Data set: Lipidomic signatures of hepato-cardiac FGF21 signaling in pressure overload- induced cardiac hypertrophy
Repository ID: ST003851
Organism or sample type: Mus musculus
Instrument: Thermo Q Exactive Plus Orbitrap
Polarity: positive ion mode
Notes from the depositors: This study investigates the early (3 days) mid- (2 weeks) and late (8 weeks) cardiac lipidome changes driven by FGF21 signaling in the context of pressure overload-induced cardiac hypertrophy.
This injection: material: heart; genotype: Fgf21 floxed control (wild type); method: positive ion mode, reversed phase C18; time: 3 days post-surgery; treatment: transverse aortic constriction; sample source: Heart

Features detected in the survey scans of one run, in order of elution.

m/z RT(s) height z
167.1539 527 6.4e5 -
171.1488 527 5.5e5 -
610.1832 527 4.4e5 1
389.3961 527 1.4e5 -
864.6372 527 1.3e5 -
704.5149 527 1.1e5 -
176.1278 527 7.6e4 -
199.1917 527 7.2e4 -
186.8490 527 6.2e4 -
171.1852 528 5.5e5 -
798.5400 528 4.9e5 -
1169.3334 528 2.7e5 1
863.5064 528 1.5e5 -
536.3774 528 1.5e5 -
760.8192 528 1.4e5 -
346.3096 528 1.4e5 -
761.2758 528 1.4e5 -
818.5700 528 1.3e5 -
822.5997 530 9.6e5 1
758.6111 530 7.6e5 -
819.6401 530 5.4e5 -
779.6019 530 2.5e5 -
789.0411 530 2.1e5 2
783.0639 530 1.7e5 -
864.5738 530 1.6e5 -
714.4999 530 1.6e5 -
1483.0876 530 1.3e5 -
399.7688 530 8.9e4 -
282.2783 530 8.5e4 -
269.2468 530 7.5e4 -
706.5747 530 5.9e5 1
844.0787 530 4.4e5 2
563.0557 530 3.7e5 3
1490.1131 530 2.7e5 1
759.8939 530 1.9e5 1
422.7941 530 1.5e5 -
167.1063 530 9.7e4 -
208.1328 530 9.4e4 -
184.9852 530 7.6e4 -
556.4415 530 6.3e4 -
224.1276 532 9.7e5 -
799.5410 532 2.7e5 -
190.2677 532 2.1e5 -
1168.8317 532 1.6e5 1
861.7027 532 1.4e5 -
396.3311 532 1.4e5 -
536.1265 532 1.2e5 -
780.0574 532 1.1e5 -
186.1848 532 6.8e4 -
798.5986 533 1.1e6 1
190.2702 533 4.8e5 -
765.5490 533 2.9e5 -
759.6148 533 2.4e5 -
162.0757 533 2.3e5 -
771.5718 533 2.1e5 2
1162.3542 533 1.6e5 2
761.2623 533 1.5e5 -
388.2531 533 1.5e5 -
713.8306 533 1.4e5 3
636.9733 533 1.3e5 -
862.5073 533 1.1e5 -
156.1380 533 9.2e4 -
369.4275 533 8.2e4 -
820.5841 534 8.5e5 -
780.5868 534 6.2e5 1
836.5428 534 1.7e5 -
756.5564 534 1.7e5 -
486.3548 534 1.4e5 -
195.1223 534 1.2e5 -
1151.3618 534 1.2e5 2
745.5578 534 1.1e5 -
526.4308 534 1.0e5 -
318.3147 534 9.6e4 -
1070.7429 534 9.2e4 -
318.1903 534 8.7e4 -
770.5561 534 7.0e4 -
332.2057 534 6.6e4 -
818.6373 535 1.0e6 -
804.6225 535 2.9e5 1
362.3683 535 1.4e5 -
535.8760 535 1.2e5 -
374.2529 535 9.7e4 -
234.0966 535 6.5e4 -
425.4903 535 6.3e4 -
186.0577 535 3.6e5 -
863.6349 535 2.7e5 -
636.4708 535 1.4e5 -
153.1383 535 1.3e5 -
746.5701 535 1.1e5 -
887.6335 535 1.0e5 -
183.1012 535 9.7e4 -
226.1796 535 8.5e4 -
538.5186 537 1.0e6 1
520.5081 537 7.0e5 1
1486.1174 537 2.6e5 1
722.5265 537 1.9e5 -
522.5966 537 9.6e4 -
290.2681 537 8.7e4 -
821.5880 538 5.3e5 -
194.1997 538 8.7e4 -
